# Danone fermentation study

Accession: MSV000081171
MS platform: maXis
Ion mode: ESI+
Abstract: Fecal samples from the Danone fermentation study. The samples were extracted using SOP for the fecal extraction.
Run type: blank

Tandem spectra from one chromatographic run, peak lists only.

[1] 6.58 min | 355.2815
#Peak m/z,I [%]
217.0786,5.1
217.9967,5.7
293.2556,5.4
313.2908,5.1
318.1045,5.1
326.9981,5.1
331.3026,10.8
333.8730,6.0
344.9572,5.4
349.3134,10.3
352.9268,4.8
353.2646,4.6
353.3485,5.7
355.2854,100.0

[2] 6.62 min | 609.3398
#Peak m/z,I [%]
164.9282,6.1
166.0163,9.0
200.9486,5.8
226.9479,10.2
337.1163,11.9
376.8741,7.6
398.9199,4.7
404.9171,5.8
407.2242,4.7
432.1108,5.2
522.8253,4.7
607.3717,4.7
609.3397,100.0

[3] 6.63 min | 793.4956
#Peak m/z,I [%]
161.9102,3.9
198.9040,3.6
241.1059,5.5
244.8716,4.4
322.9790,4.0
339.8318,3.9
376.8370,3.7
472.9321,4.0
705.8267,4.8
747.4859,6.1
771.7766,4.0
781.5502,3.9
791.5862,7.4
793.4922,100.0

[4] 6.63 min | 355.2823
#Peak m/z,I [%]
105.0316,5.5
117.0718,11.3
164.9329,7.4
226.9768,10.6
228.8701,6.1
231.1471,5.5
306.9448,5.5
312.8572,5.5
313.3011,7.1
331.3006,13.5
338.3430,10.6
355.2868,100.0

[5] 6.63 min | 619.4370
#Peak m/z,I [%]
120.9884,6.5
133.0901,5.3
169.0667,5.5
187.9492,5.5
204.9197,7.1
216.9216,7.1
246.9202,5.8
264.9332,7.6
289.9104,5.5
319.2085,5.8
337.1034,11.8
485.1396,8.6
551.2846,7.6
619.4330,100.0

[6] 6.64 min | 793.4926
#Peak m/z,I [%]
226.9449,5.1
381.0561,4.9
398.2138,6.9
677.2908,5.2
702.8298,6.9
730.8121,6.7
747.4726,10.7
748.4936,9.4
767.5256,5.2
788.6241,6.7
789.5262,9.2
790.6132,4.9
791.5902,5.2
793.4901,100.0

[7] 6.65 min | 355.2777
#Peak m/z,I [%]
75.0237,8.0
77.0068,10.5
95.0139,7.1
97.1026,5.6
99.0404,4.0
164.9302,4.9
165.1108,5.1
230.1479,8.5
295.2244,3.6
326.3326,5.6
336.3270,4.0
338.3452,5.1
353.2800,4.0
355.2813,100.0

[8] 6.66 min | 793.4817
#Peak m/z,I [%]
87.0494,10.0
226.9505,7.6
227.1251,5.5
244.8694,6.7
271.8883,6.4
596.0199,7.4
632.7913,5.7
689.4420,5.5
747.4800,12.2
748.4846,10.0
753.2592,6.2
755.8141,5.7
790.5887,6.0
793.4887,100.0

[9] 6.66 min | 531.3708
#Peak m/z,I [%]
107.9661,48.9
128.9499,48.9
162.0818,62.2
241.1457,77.8
258.9858,44.4
320.2146,53.4
336.9175,53.4
387.9023,100.0
404.1167,48.9
466.9942,68.9
467.9428,62.2
495.3163,55.6
497.3489,44.4
529.0328,48.9

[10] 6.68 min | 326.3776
#Peak m/z,I [%]
99.1172,8.9
120.9857,8.9
166.9178,7.0
184.2086,9.9
268.0843,8.6
318.8696,6.6
326.3815,100.0

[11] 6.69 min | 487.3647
#Peak m/z,I [%]
128.9562,9.1
164.9294,7.0
173.0759,7.6
174.0776,7.0
226.9453,8.2
232.9891,7.6
246.8762,13.0
283.0385,7.9
306.8539,12.7
346.1699,8.5
389.2475,7.3
485.2537,7.0
485.3368,15.1
487.3611,100.0

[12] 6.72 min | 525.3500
#Peak m/z,I [%]
81.0356,6.6
128.9526,7.5
202.9888,7.5
292.9607,8.7
337.1159,10.5
392.9192,6.3
439.2467,10.5
441.2264,6.3
460.8005,8.1
478.9556,6.9
487.2936,8.4
490.0367,6.6
523.6060,6.6
525.3520,100.0
